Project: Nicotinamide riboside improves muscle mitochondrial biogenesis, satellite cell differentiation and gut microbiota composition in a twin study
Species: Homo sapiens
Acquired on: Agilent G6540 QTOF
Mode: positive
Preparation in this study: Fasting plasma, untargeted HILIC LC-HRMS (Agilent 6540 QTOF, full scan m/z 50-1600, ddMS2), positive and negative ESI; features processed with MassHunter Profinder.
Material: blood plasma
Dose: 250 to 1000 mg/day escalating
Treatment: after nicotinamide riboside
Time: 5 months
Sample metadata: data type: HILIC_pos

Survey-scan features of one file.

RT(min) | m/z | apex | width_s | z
4.86 | 1236.737 | 6.3e2 | 6 | -
4.86 | 1032.771 | 6.1e2 | 11 | -
4.86 | 311.254 | 4.8e2 | 4 | -
4.86 | 702.535 | 4.3e2 | 6 | -
4.86 | 409.369 | 4.1e2 | 10 | -
4.87 | 126.104 | 1.0e3 | 4 | -
4.87 | 760.821 | 9.2e2 | 11 | -
4.87 | 692.837 | 8.8e2 | 4 | -
4.87 | 125.033 | 7.3e2 | 6 | -
4.87 | 685.435 | 6.4e2 | 12 | -
4.87 | 964.784 | 5.9e2 | 8 | -
4.87 | 138.055 | 4.6e2 | 4 | -
4.87 | 210.160 | 4.6e2 | 12 | -
4.87 | 351.330 | 4.2e2 | 4 | -
4.87 | 1372.710 | 4.1e2 | 9 | -
4.87 | 1034.771 | 3.9e2 | 5 | -
4.88 | 109.076 | 6.3e2 | 12 | -
4.88 | 377.326 | 6.1e2 | 16 | -
4.88 | 183.110 | 5.8e2 | 7 | -
4.88 | 898.792 | 4.6e2 | 6 | -
4.88 | 679.513 | 4.5e2 | 4 | -
4.88 | 309.225 | 4.4e2 | 5 | -
4.89 | 329.997 | 2.0e3 | 2 | -
4.89 | 133.032 | 1.7e3 | 3 | -
4.89 | 194.022 | 1.5e3 | 3 | -
4.89 | 104.053 | 1.2e3 | 2 | -
4.89 | 250.178 | 1.1e3 | 14 | -
4.89 | 601.947 | 9.2e2 | 3 | -
4.89 | 873.898 | 7.6e2 | 4 | -
4.89 | 397.984 | 7.1e2 | 2 | -
4.89 | 737.918 | 6.6e2 | 2 | -
4.89 | 669.934 | 6.5e2 | 3 | -
4.89 | 941.881 | 5.7e2 | 2 | -
4.90 | 72.081 | 7.0e2 | 6 | -
4.91 | 490.870 | 5.5e2 | 10 | -
4.91 | 203.065 | 4.7e2 | 10 | -
4.91 | 116.070 | 4.4e2 | 7 | -
4.91 | 157.133 | 3.9e2 | 6 | -
4.92 | 570.457 | 1.7e3 | 42 | -
4.92 | 216.923 | 1.7e3 | 10 | -
4.92 | 468.389 | 1.5e3 | 45 | -
4.92 | 420.885 | 1.1e3 | 10 | -
4.92 | 144.102 | 8.9e2 | 4 | -
4.92 | 439.383 | 8.8e2 | 31 | -
4.92 | 692.834 | 8.6e2 | 12 | -
4.92 | 659.510 | 5.2e2 | 5 | -
4.92 | 694.834 | 4.7e2 | 9 | -
4.92 | 384.347 | 4.1e2 | 23 | -
4.93 | 614.484 | 1.1e3 | 43 | -
4.93 | 828.807 | 9.3e2 | 11 | -
4.93 | 624.847 | 8.9e2 | 11 | -
4.93 | 540.889 | 7.5e2 | 13 | -
4.93 | 237.171 | 4.0e2 | 8 | -
4.94 | 540.447 | 1.0e3 | 26 | -
4.94 | 923.014 | 7.1e2 | 9 | -
4.94 | 174.124 | 6.8e2 | 10 | -
4.94 | 422.880 | 6.6e2 | 3 | -
4.94 | 886.764 | 4.1e2 | 5 | -
4.95 | 488.872 | 1.1e3 | 12 | -
4.95 | 143.117 | 6.8e2 | 18 | -
4.95 | 707.489 | 6.2e2 | 7 | -
4.96 | 600.467 | 1.1e3 | 12 | -
4.96 | 218.921 | 6.7e2 | 5 | -
4.96 | 658.510 | 6.6e2 | 42 | -
4.96 | 156.042 | 5.0e2 | 7 | -
4.96 | 750.794 | 4.7e2 | 5 | -
4.97 | 413.266 | 1.4e3 | 15 | -
4.97 | 352.897 | 1.0e3 | 6 | -
4.97 | 174.127 | 7.7e2 | 6 | -
4.97 | 105.954 | 7.6e2 | 15 | -
4.97 | 266.222 | 5.6e2 | 9 | -
4.98 | 556.860 | 1.2e3 | 11 | -
4.98 | 450.321 | 6.5e2 | 12 | -
4.98 | 435.322 | 5.8e2 | 10 | -
4.98 | 395.354 | 5.2e2 | 10 | -
4.98 | 295.212 | 4.8e2 | 9 | -
4.98 | 626.845 | 4.4e2 | 10 | -
4.98 | 546.830 | 4.2e2 | 6 | -
4.99 | 360.323 | 1.0e3 | 6 | -
4.99 | 284.909 | 7.5e2 | 3 | -
4.99 | 114.055 | 5.4e2 | 12 | -
4.99 | 272.236 | 4.7e2 | 6 | -
4.99 | 157.133 | 4.4e2 | 13 | -
4.99 | 614.815 | 4.0e2 | 8 | -
5.00 | 130.159 | 1.8e3 | 90 | -
5.00 | 350.326 | 1.3e3 | 19 | -
5.00 | 284.295 | 1.2e3 | 20 | -
5.00 | 212.143 | 8.3e2 | 14 | -
5.00 | 322.285 | 7.0e2 | 14 | -
5.00 | 478.841 | 4.9e2 | 7 | -
5.01 | 239.150 | 6.9e2 | 30 | -
5.01 | 336.311 | 5.3e2 | 11 | -
5.01 | 173.128 | 4.8e2 | 6 | -
5.01 | 265.117 | 4.1e2 | 18 | -
5.01 | 171.150 | 4.0e2 | 7 | -
5.02 | 364.342 | 9.7e2 | 6 | -
5.02 | 187.144 | 7.2e2 | 4 | -
5.02 | 537.538 | 6.6e2 | 6 | -
5.02 | 370.955 | 5.3e2 | 6 | -
5.02 | 414.268 | 4.8e2 | 12 | -
5.03 | 526.431 | 2.0e3 | 91 | -
5.03 | 175.107 | 1.1e3 | 11 | -
5.03 | 470.996 | 7.2e2 | 3 | -
5.03 | 145.095 | 4.6e2 | 6 | -
5.04 | 234.982 | 1.0e3 | 4 | -
5.04 | 396.039 | 9.8e2 | 2 | -
5.04 | 409.371 | 5.9e2 | 5 | -
5.04 | 256.176 | 3.9e2 | 7 | -
5.05 | 178.087 | 2.0e3 | 4 | -
5.05 | 259.005 | 2.0e3 | 4 | -
5.05 | 381.029 | 1.5e3 | 2 | -
5.05 | 571.038 | 1.5e3 | 2 | -
5.05 | 215.138 | 6.2e2 | 8 | -
5.05 | 469.393 | 5.4e2 | 13 | -
5.05 | 628.499 | 4.8e2 | 20 | -
5.05 | 661.009 | 4.6e2 | 2 | -
5.05 | 272.232 | 4.0e2 | 4 | -
5.05 | 391.343 | 3.8e2 | 11 | -
5.06 | 280.987 | 2.1e3 | 6 | -
5.06 | 496.421 | 1.3e3 | 19 | 1
5.06 | 348.975 | 1.0e3 | 5 | -
5.06 | 460.966 | 8.3e2 | 4 | -
5.06 | 326.992 | 6.6e2 | 3 | -
5.06 | 560.966 | 4.1e2 | 3 | -
5.06 | 702.535 | 3.9e2 | 13 | -
5.07 | 288.290 | 1.5e3 | 20 | -
5.07 | 382.379 | 1.3e3 | 4 | -
5.07 | 270.959 | 1.3e3 | 4 | -
5.07 | 158.068 | 1.3e3 | 6 | -
5.08 | 615.489 | 5.4e2 | 13 | -
5.08 | 378.325 | 4.6e2 | 10 | -
5.08 | 115.085 | 4.1e2 | 12 | -
5.08 | 272.956 | 4.1e2 | 4 | -
5.09 | 338.342 | 1.9e3 | 4 | -
5.09 | 424.363 | 1.7e3 | 92 | 1
5.09 | 527.434 | 7.0e2 | 23 | -
5.10 | 266.173 | 6.3e2 | 3 | -
5.10 | 363.311 | 4.6e2 | 7 | -
5.11 | 140.069 | 1.9e3 | 7 | -
5.11 | 391.285 | 1.3e3 | 6 | -
5.11 | 408.368 | 1.3e3 | 88 | -
5.11 | 196.024 | 1.0e3 | 3 | -
5.11 | 216.923 | 9.3e2 | 13 | -
5.11 | 227.174 | 6.5e2 | 15 | -
5.11 | 923.009 | 5.9e2 | 12 | -
5.11 | 204.055 | 4.6e2 | 4 | -
5.11 | 172.107 | 3.9e2 | 9 | -
5.12 | 237.233 | 5.5e2 | 15 | -
5.12 | 337.144 | 4.4e2 | 7 | -
5.13 | 345.200 | 1.4e3 | 4 | -
5.13 | 363.997 | 1.1e3 | 2 | -
5.13 | 103.039 | 1.1e3 | 3 | -
5.13 | 284.910 | 5.6e2 | 10 | -
5.13 | 491.012 | 4.6e2 | 2 | -
5.14 | 60.081 | 1.7e3 | 2 | -
5.14 | 228.023 | 1.6e3 | 3 | -
5.14 | 217.994 | 1.2e3 | 4 | -
5.14 | 200.069 | 1.1e3 | 2 | -
5.14 | 125.022 | 9.1e2 | 2 | -
5.14 | 501.198 | 6.2e2 | 4 | -
5.14 | 599.234 | 5.5e2 | 4 | -
5.14 | 778.519 | 5.4e2 | 3 | -
5.14 | 362.926 | 4.6e2 | 11 | -
5.14 | 309.229 | 4.1e2 | 6 | -
5.15 | 154.027 | 1.7e3 | 3 | -
5.15 | 528.197 | 4.0e2 | 4 | -
5.16 | 359.124 | 1.7e3 | 5 | -
5.17 | 225.133 | 6.8e2 | 11 | -
5.17 | 386.125 | 6.6e2 | 5 | -
5.17 | 223.153 | 5.4e2 | 7 | -
5.17 | 644.494 | 4.7e2 | 25 | -
5.17 | 333.301 | 4.3e2 | 20 | -
5.18 | 663.454 | 6.8e2 | 7 | 1
5.19 | 136.043 | 1.2e3 | 2 | -
5.19 | 435.322 | 6.8e2 | 10 | -
5.19 | 146.081 | 6.6e2 | 4 | -
5.19 | 409.371 | 4.8e2 | 4 | -
5.19 | 208.135 | 4.8e2 | 10 | -
5.19 | 428.383 | 4.1e2 | 7 | -
5.19 | 708.493 | 3.9e2 | 3 | -
5.19 | 679.509 | 3.9e2 | 10 | -
5.20 | 382.379 | 1.1e3 | 9 | -
5.20 | 380.336 | 1.1e3 | 25 | -
5.21 | 198.157 | 4.9e2 | 4 | -
5.21 | 209.139 | 4.4e2 | 4 | -
5.22 | 250.177 | 9.1e2 | 22 | -
5.22 | 308.294 | 5.8e2 | 31 | -
5.22 | 122.054 | 5.1e2 | 5 | -
5.22 | 158.092 | 4.9e2 | 10 | -
5.22 | 316.321 | 4.6e2 | 14 | -
5.22 | 125.031 | 4.2e2 | 6 | -
5.23 | 339.343 | 5.5e2 | 9 | -
5.23 | 383.398 | 4.0e2 | 5 | -
5.24 | 587.549 | 4.9e2 | 7 | -
5.24 | 425.363 | 4.6e2 | 5 | -
5.24 | 300.202 | 4.4e2 | 4 | -
5.25 | 245.158 | 1.0e3 | 5 | -
5.25 | 237.169 | 6.5e2 | 29 | -
5.25 | 339.347 | 6.1e2 | 7 | -
5.27 | 540.445 | 8.5e2 | 16 | 1
